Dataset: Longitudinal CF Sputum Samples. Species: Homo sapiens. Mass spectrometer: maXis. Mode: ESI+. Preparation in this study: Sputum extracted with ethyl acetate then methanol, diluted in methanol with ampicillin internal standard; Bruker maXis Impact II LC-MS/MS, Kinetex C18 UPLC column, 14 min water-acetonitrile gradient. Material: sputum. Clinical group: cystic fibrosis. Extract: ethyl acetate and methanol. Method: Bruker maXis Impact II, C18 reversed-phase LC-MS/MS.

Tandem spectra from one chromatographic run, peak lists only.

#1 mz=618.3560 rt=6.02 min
strong (>30%): 72.0761 86.0918 120.0792 234.1217 258.1102 405.1748 455.9893 477.9870 519.2231 540.0082 558.0154
medium (5-30%): 101.0668 132.0981 185.1635 231.1694 262.1178 373.1558 390.1754 393.9677 413.9756 475.9924 520.2213

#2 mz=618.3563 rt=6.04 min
strong (>30%): 86.0922 120.0776 234.1245 477.9899 540.0062 558.0170
medium (5-30%): 72.0754 101.0682 231.1678 258.1061 262.1176 331.9539 351.9621 373.1562 387.1680 390.1789 393.9737 405.1798 413.9785 455.9958 475.9922 519.2240

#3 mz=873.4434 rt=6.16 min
strong (>30%): 143.1153 175.0882 203.0842 260.1057 345.1978
medium (5-30%): 86.0922 104.0484 120.0786 127.0832 202.0813 246.0906 261.1102 302.1557 346.1993 373.1895 517.3118 660.8559 716.9001 717.3991 774.4140 831.4382 831.9319

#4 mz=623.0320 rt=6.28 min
strong (>30%): 540.0079 623.0345
medium (5-30%): 86.0934 123.0366 137.0559 181.0811 209.0738 289.9386 329.9591 331.9527 333.9480 351.9587 393.9702 413.9790 415.9746 455.9901 457.9872 475.9930 477.9888 478.9841 541.0108 558.0192

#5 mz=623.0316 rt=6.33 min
strong (>30%): 477.9895 540.0082 558.0164 623.0349
medium (5-30%): 84.0402 86.0922 237.1083 289.9467 331.9539 349.9666 352.9446 353.9532 371.9684 393.9736 411.9789 413.9765 415.9755 455.9897 457.9827 475.9919 541.0114
weak (<5%): 120.0800

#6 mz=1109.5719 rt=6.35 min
strong (>30%): 403.1830
medium (5-30%): 86.0899 129.0987 138.0538 199.1078 227.1020 242.1478 244.0923 306.1247 314.1353 378.1299 385.1640 404.1833 442.2690 491.2145 512.2538 513.2370 516.2687 517.2700 659.3256 722.2938 733.3268

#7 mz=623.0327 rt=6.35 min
strong (>30%): 477.9904 540.0082 558.0200 623.0306
medium (5-30%): 120.0768 125.9907 251.0945 289.9405 290.0070 291.9386 331.9546 333.9474 341.1552 351.9611 352.9446 353.9577 393.9735 413.9805 415.9682 455.9875 475.9936 541.0011

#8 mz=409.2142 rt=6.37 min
strong (>30%): 172.0377 190.0491
medium (5-30%): 164.1046 173.0412 335.1400 353.1497 354.1543
weak (<5%): 182.1164 191.0521 281.0887 336.1443

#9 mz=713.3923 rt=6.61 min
strong (>30%): 86.0912 136.0734 215.1369 249.1596
medium (5-30%): 84.0415 84.0768 102.0504 115.0831 123.0385 129.0992 137.0538 173.0905 197.1289 228.1769 242.1479 243.1330 277.1542 302.1346 348.1962 355.2432 360.1943 406.1976

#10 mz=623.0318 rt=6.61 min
strong (>30%): 477.9902 540.0056 623.0325
medium (5-30%): 289.9394 331.9552 333.9514 373.9609 393.9728 395.9795 413.9774 415.9725 455.9897 475.9920 476.9993 478.9860 541.0074 558.0164
weak (<5%): 291.9350 341.1686 349.9684 351.9650 494.0049

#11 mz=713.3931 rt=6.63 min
strong (>30%): 86.0919 136.0734 215.1377 249.1608 277.1548
medium (5-30%): 102.0504 123.0410 129.0989 143.0782 145.0929 171.1113 173.0910 185.1277 187.1450 197.1264 243.1344 302.1358 314.1678 348.1898 388.1872 415.2157 419.2365

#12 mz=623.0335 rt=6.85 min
strong (>30%): 455.9859 475.9971 477.9908 540.0058 558.0217 623.0328
medium (5-30%): 86.0914 251.1234 287.9541 288.9281 290.9255 309.1331 351.9618 393.9705 395.9644 413.9772 415.9793 437.2010 457.9852 476.9995 478.9911 541.0118

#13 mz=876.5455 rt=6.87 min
strong (>30%): 282.2799 437.1926 462.3445
medium (5-30%): 86.0934 123.0370 168.0633 237.1093 264.2674 283.2848 438.1983 439.1970 444.3339 459.2224 463.3439
weak (<5%): 120.0768 265.2754 266.2821 371.2201

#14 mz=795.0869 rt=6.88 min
strong (>30%): 437.1960
medium (5-30%): 86.0916 267.1143 438.1948 439.2053 488.2576 559.2976 606.5555 672.3735
weak (<5%): 123.0419 129.0995 137.0585 175.1167 215.1412 243.1336 255.1178 379.2091 381.1867 383.1983 453.1812 471.2362 489.2664

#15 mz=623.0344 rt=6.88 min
strong (>30%): 437.1924 477.9903 540.0108 623.0348
medium (5-30%): 125.9891 287.9494 289.9387 291.9399 309.1357 323.1470 331.9536 351.9633 353.9569 393.9724 395.9720 413.9764 415.9762 438.1916 455.9880 475.9977 541.0121 558.0215

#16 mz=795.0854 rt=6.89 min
strong (>30%): 437.1938
medium (5-30%): 85.0978 86.0934 120.0799 136.0748 143.1172 181.0836 237.1067 251.1277 258.1119 266.2671 267.1199 295.1078 309.1783 353.2918 381.1562 437.1413 438.2003 559.2944 605.5463 606.5504 672.3760

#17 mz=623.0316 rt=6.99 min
strong (>30%): 477.9909 540.0073 558.0184 623.0325
medium (5-30%): 123.0363 193.0824 247.9333 269.9379 289.9396 331.9567 337.1624 351.9550 371.9739 391.9715 393.9697 413.9804 415.9731 455.9896 475.9939 478.9940 541.0074 542.0134

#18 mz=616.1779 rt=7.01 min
strong (>30%): 557.1611 616.1788
medium (5-30%): 558.1678 614.1779
weak (<5%): 86.0897 237.1079 251.1251 255.1211 267.1199 311.1404 327.1502 351.1675 555.1862 558.0046 559.1713

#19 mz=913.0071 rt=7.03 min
strong (>30%): 86.0908 243.1335 249.1592 277.1554 348.1942 518.2938
medium (5-30%): 136.0719 197.1244 215.1366 244.1301 261.1452 302.1351 349.2010 356.2249 405.2130 419.2314 490.3032 560.3030 578.2867 602.3143 631.3860 760.4232

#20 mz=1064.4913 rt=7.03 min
strong (>30%): 273.1095 669.3071 1064.4910
medium (5-30%): 136.0732 255.0976 358.1982 386.1917 387.1984 512.2374 515.2333 516.2357 598.2750 616.2845 617.2842 659.3150 670.3121 687.3181 758.3793 759.3810 873.4132 875.3842 986.4913

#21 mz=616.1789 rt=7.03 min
strong (>30%): 557.1637 616.1777
medium (5-30%): 558.1680 614.1849
weak (<5%): 123.0384 136.0736 137.0549 181.0810 197.0763 498.1437 555.1753 556.1706 559.1725

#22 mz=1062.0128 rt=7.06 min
strong (>30%): 255.0962 273.1089 358.1938 386.1939 512.2541 515.2388 598.2695 616.2850 669.3137 670.3131 758.3857 873.4072
medium (5-30%): 86.0919 215.1345 326.1725 425.2163 599.2698 659.3187 759.3802 874.4180 875.3802 986.4957

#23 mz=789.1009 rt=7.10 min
strong (>30%): 605.5528 606.5543
medium (5-30%): 86.0920 95.0813 120.0795 136.0731 137.0567 215.1344 243.1337 249.1572 265.2539 267.2711 277.1577 339.2905 341.3080 348.1916 352.2844 488.2589 559.2963 560.2941 607.5540 672.3833

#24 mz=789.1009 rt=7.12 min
strong (>30%): 86.0921 249.1602 488.2603 605.5526
medium (5-30%): 102.0499 136.0728 175.1161 242.1491 243.1380 277.1560 339.2913 341.3007 348.1942 419.2357 518.2942 559.2925 560.3010 606.5546 607.5566 631.3753 672.3803 760.4253

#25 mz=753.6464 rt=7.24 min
strong (>30%): 136.0731 187.1423
medium (5-30%): 84.0407 86.0917 101.0671 102.0507 120.0633 120.0789 129.0991 137.0775 143.1145 155.0817 188.1456 215.1378 265.1248 267.1183 283.1298 284.1270 343.2039 395.1551 447.1897 661.3224

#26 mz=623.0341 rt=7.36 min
strong (>30%): 540.0068 558.0159 623.0322
medium (5-30%): 97.0578 98.9823 197.0778 261.0291 289.9377 293.1366 329.9557 331.9543 353.9633 361.2753 373.9612 393.9713 413.9775 415.9761 455.9901 457.9809 475.9951 477.9922 541.0130

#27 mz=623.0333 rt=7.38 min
strong (>30%): 455.9877 477.9904 540.0080 623.0313
medium (5-30%): 163.0712 279.1216 289.9412 297.1312 311.9471 329.9633 331.9532 351.9534 362.2811 381.1584 393.9741 395.9727 413.9781 415.9729 457.9841 475.9925 541.0002 558.0154

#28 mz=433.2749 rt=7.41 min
strong (>30%): 284.2439
medium (5-30%): 116.0137 116.0495 130.0484 144.0080 162.0195 226.2532 241.1931 267.2169 285.2486 286.2557 312.2371 330.2473 370.2412 371.2444 387.2653 388.2773
weak (<5%): 95.0809 97.1014 227.2565

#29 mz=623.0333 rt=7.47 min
strong (>30%): 477.9931 540.0081 558.0198 623.0339
medium (5-30%): 181.0832 209.0793 269.9335 282.2783 287.9471 289.9445 331.9537 351.9565 363.2917 373.9601 393.9752 413.9807 415.9692 416.9590 455.9903 475.9935 478.9902 541.0149

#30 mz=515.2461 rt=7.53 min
strong (>30%): 184.0721
medium (5-30%): 97.0631 104.1049 123.0387 124.9963
weak (<5%): 95.0795 99.0395 137.0530 151.0739 181.0804 209.0815 259.0585

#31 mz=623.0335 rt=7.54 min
strong (>30%): 477.9910 540.0071 558.0193 623.0314
medium (5-30%): 209.0796 253.1032 289.9440 331.9533 335.2209 351.9616 352.9448 373.9684 393.9705 413.9789 415.9756 455.9879 457.9860 475.9922 478.9840 495.9973 541.0074 559.0183

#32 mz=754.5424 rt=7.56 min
strong (>30%): 87.0506 260.1971 268.2284 382.2722 754.5432
medium (5-30%): 86.0932 123.0385 130.0874 147.1146 172.0714 200.1419 223.0905 228.1343 237.1117 267.1166 269.2317 291.1537 383.2718 467.3608 468.3660 495.3549 496.3491

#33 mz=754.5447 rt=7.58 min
strong (>30%): 260.1965 268.2271 382.2701 754.5422
medium (5-30%): 84.0776 86.0922 87.0506 129.0977 130.0856 147.1096 172.0714 200.1382 228.1353 269.2308 373.2840 383.2751 384.2770 467.3600 487.3328 495.3531 496.3558
weak (<5%): 242.1881

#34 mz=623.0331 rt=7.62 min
strong (>30%): 477.9910 540.0031 558.0206 623.0328
medium (5-30%): 123.0383 184.0706 209.0749 263.1656 265.1022 309.1353 331.9486 351.9589 353.9572 363.2945 393.9662 413.9752 415.9756 455.9873 457.9829 475.9965 538.0035 541.0012

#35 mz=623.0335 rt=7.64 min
strong (>30%): 477.9910 540.0086 623.0334
medium (5-30%): 123.0367 125.9887 137.0571 274.9357 279.1204 287.9460 289.9433 331.9580 335.1870 351.9650 393.9716 413.9858 415.9722 455.9829 457.9886 476.0015 558.0216 559.0198 621.2957

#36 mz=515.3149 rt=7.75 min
strong (>30%): 104.1028 313.2736 459.2484
medium (5-30%): 86.0920 146.9803 184.0758 314.2833 460.2536 478.3303
weak (<5%): 97.0612 123.0400 181.0821 240.1015 255.1205 415.2276 478.2527 479.3339 486.2790 515.3194

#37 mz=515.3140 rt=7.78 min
strong (>30%): 104.1017 459.2492
medium (5-30%): 146.9795 313.2726 460.2527 478.3246
weak (<5%): 97.0589 113.0581 137.0548 181.0866 237.1101 257.2400 267.1296 369.1818 415.2206 431.1897 513.2700

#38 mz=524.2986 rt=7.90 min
strong (>30%): 184.0721 339.2901
medium (5-30%): 86.0924 88.0346 98.9797 104.1014 155.0084 173.0203 185.0770 340.2926 341.3037 352.2806
weak (<5%): 69.0655 83.0812 97.0970 106.0465 124.9961 193.0816 209.0751 281.1405 353.2867 522.3495

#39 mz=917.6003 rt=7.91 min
strong (>30%): 339.2900 438.2981 480.3079
medium (5-30%): 155.0070 216.0646 266.2847 284.2941 308.2966 340.2935 341.2957 420.2869 439.3051 462.2980 481.3119 482.3708 789.9893
weak (<5%): 104.1043 364.2581 419.2573 440.3095 482.3168 677.9684

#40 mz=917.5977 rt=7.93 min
strong (>30%): 339.2894 438.2990 480.3090 482.3610
medium (5-30%): 104.1035 216.0618 266.2850 284.2984 308.2973 309.2989 340.2929 341.2995 364.2615 419.2558 420.2885 439.3033 440.3111 462.2980 481.3101 483.3640 789.9899
weak (<5%): 155.0087

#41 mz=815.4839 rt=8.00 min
strong (>30%): 184.0719 264.2683
medium (5-30%): 123.0428 137.0546 138.0533 168.0636 185.0730 186.0792 197.0419 204.0866 207.9959 265.2721 274.0952 366.1428
weak (<5%): 126.0538 152.0693 181.0840 197.0802 209.0769 221.1154 235.1331 292.1075

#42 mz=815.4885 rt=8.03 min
strong (>30%): 184.0720 264.2681
medium (5-30%): 123.0379 137.0494 138.0527 168.0642 183.0636 185.0752 204.0846 207.9973 223.0962 265.2721 274.0909 282.2838 366.1368 630.6173 631.5739
weak (<5%): 181.0815 197.0381 325.1645 633.5814 634.5872

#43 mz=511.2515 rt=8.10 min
strong (>30%): 104.1039 184.0724
medium (5-30%): 86.0925 88.0720 105.1086 124.9972 137.0520 166.0614 185.0779 237.1094 251.1269 267.1199 508.3802 509.3842
weak (<5%): 71.0685 123.0411 165.0499 181.0830 193.0850 279.1552 323.1516 339.2936

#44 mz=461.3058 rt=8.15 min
strong (>30%): 292.3009 312.2744
medium (5-30%): 116.0113 155.0087 162.0198 254.2860 269.2305 293.3021 310.3103 313.2772 398.2726 415.2979 446.3040
weak (<5%): 84.0780 95.0820 97.0998 98.9805 109.0967 228.9755 390.2784 399.2752 459.3091

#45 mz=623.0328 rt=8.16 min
strong (>30%): 540.0079 558.0173 623.0321
medium (5-30%): 123.0398 283.0192 289.9417 325.1624 341.3064 351.9631 353.9521 393.9678 395.9677 413.9764 415.9716 416.9508 416.9715 455.9918 475.9993 477.9902 495.2287 541.0026 559.0295

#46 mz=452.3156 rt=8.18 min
strong (>30%): 280.3009
medium (5-30%): 84.0751 155.0080 209.0777 281.3032 298.3104 299.3152 378.2761 452.3185
weak (<5%): 81.0649 193.0859

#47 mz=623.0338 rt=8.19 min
strong (>30%): 477.9910 540.0065 558.0192 623.0322
medium (5-30%): 123.0378 184.0730 255.1221 279.1214 283.0204 287.9438 307.1518 325.1627 331.9545 341.3031 391.9766 393.9741 413.9709 415.9702 455.9908 457.9895 475.9971 541.0076

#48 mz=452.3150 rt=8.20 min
strong (>30%): 280.3012
medium (5-30%): 98.9773 155.0065 209.0799 233.1562 281.3052 298.3104 325.1689 378.2791 452.3140
weak (<5%): 299.3144

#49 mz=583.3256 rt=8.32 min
strong (>30%): 155.0079
medium (5-30%): 85.0987 97.0970 98.9795 109.0261 123.0394 137.1297 138.0627 156.0108 163.0723 197.0760 267.1208 267.2655 323.1457 341.3042 342.3098 421.2767
weak (<5%): 95.0823 99.1136 211.0956 249.2622 285.2813

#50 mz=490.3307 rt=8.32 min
strong (>30%): 318.3153 319.3192
medium (5-30%): 95.0812 121.0990 155.0076 336.3288 337.3262 416.2932 490.3271
weak (<5%): 84.0766 98.9793 99.0429 109.1039 123.0393 135.1128 177.1575 251.1251 320.3256 323.0984 417.2937 472.3199

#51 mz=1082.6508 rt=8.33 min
strong (>30%): 341.3070
medium (5-30%): 342.3097 343.3132 482.3284
weak (<5%): 490.3307 605.5528

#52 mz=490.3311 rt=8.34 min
strong (>30%): 318.3163 336.3265
medium (5-30%): 95.0803 155.0090 319.3208 337.3320 416.2942 490.3306
weak (<5%): 81.0643 84.0759 93.0653 98.9798 109.0954 124.9966 142.0246 175.1462 184.0717 198.0524 320.3191 417.3067 472.3195 473.3257

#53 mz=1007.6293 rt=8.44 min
strong (>30%): 341.3064 482.3237
medium (5-30%): 216.0621 310.3116 342.3083 421.2733 464.3138 465.2383 483.3306 526.2859 526.3487
weak (<5%): 88.0724 155.0071 184.0693 237.1137 343.3088 422.2871 465.3182 485.2508 504.3058 508.3000 527.2959

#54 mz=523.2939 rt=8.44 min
strong (>30%): 341.3058
medium (5-30%): 88.0342 88.0699 95.0815 98.9808 155.0085 173.0195 184.0728 342.3089 354.3011
weak (<5%): 81.0659 85.0958 106.0458 109.0977 123.0402 193.0864 267.2691 339.2913 355.3018

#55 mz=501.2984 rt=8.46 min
strong (>30%): 341.3054 461.2652
medium (5-30%): 120.9632 123.0383 177.0897 195.0026 342.3098 443.2572 462.2678 477.2325
weak (<5%): 97.0604 123.0755 133.0947 137.0527 145.9947 176.9903 181.0757 290.9316 381.2990 478.2340 495.2393 496.2445

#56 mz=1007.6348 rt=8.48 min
strong (>30%): 524.3733 525.3741
medium (5-30%): 104.1023 184.0717 341.3069 342.3108 482.3246 506.3574 526.2894 526.3758 546.3555
weak (<5%): 88.0733 123.0391 464.3187 483.3218 487.2789 507.3690 524.2990

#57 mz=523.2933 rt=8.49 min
strong (>30%): 184.0720
medium (5-30%): 86.0922 104.1032 124.9968 185.0754 341.3059
weak (<5%): 258.1109 342.3104 506.3618

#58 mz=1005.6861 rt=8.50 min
strong (>30%): 184.0724 524.3735
medium (5-30%): 104.1023 341.3069 482.3263 506.3601 525.3763 526.3757 546.3561
weak (<5%): 185.0755 487.2811 488.2790 507.3632 547.3574

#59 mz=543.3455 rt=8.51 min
strong (>30%): 104.1028 487.2810
medium (5-30%): 86.0921 146.9792 184.0746 341.3031 488.2876
weak (<5%): 71.0815 111.0410 123.0375 176.9914 181.0833 210.9667 277.1336 295.1514 339.1337 342.3143 353.1946 489.2792 499.3691 506.3578 527.3665

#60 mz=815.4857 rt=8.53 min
strong (>30%): 184.0717
medium (5-30%): 138.0524 168.0636 185.0752 186.0728 204.0869 207.9986 264.2703 274.0959
weak (<5%): 86.0921 126.0532 137.0561 167.0326 195.0995 208.0280 265.2711 282.2801 283.1162 341.3093 366.1411 631.5646 633.5837

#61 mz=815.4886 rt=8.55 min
strong (>30%): 184.0718
medium (5-30%): 138.0509 168.0624 185.0786 204.0860 207.9964 264.2709 274.0945 282.2811 605.5499
weak (<5%): 104.1020 123.0395 137.0549 167.0304 209.0794 237.1113 265.2706 292.0987 341.3103 459.2277 630.6174 633.5765

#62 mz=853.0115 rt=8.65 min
strong (>30%): 138.0519 168.0641 184.0722 264.2703
medium (5-30%): 111.0741 186.0737 204.0896 255.1222 294.3171 311.1438 341.3018 366.1398 367.1420 447.2988 466.3355 808.0030

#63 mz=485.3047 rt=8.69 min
strong (>30%): 176.9910 445.2691
medium (5-30%): 121.0568 123.0432 137.0536 145.9967 181.0815 195.1058 237.1093 295.1542 310.3160 341.3049 365.3078 427.2637 446.2697 461.2382
weak (<5%): 267.1178 445.1510 483.2618
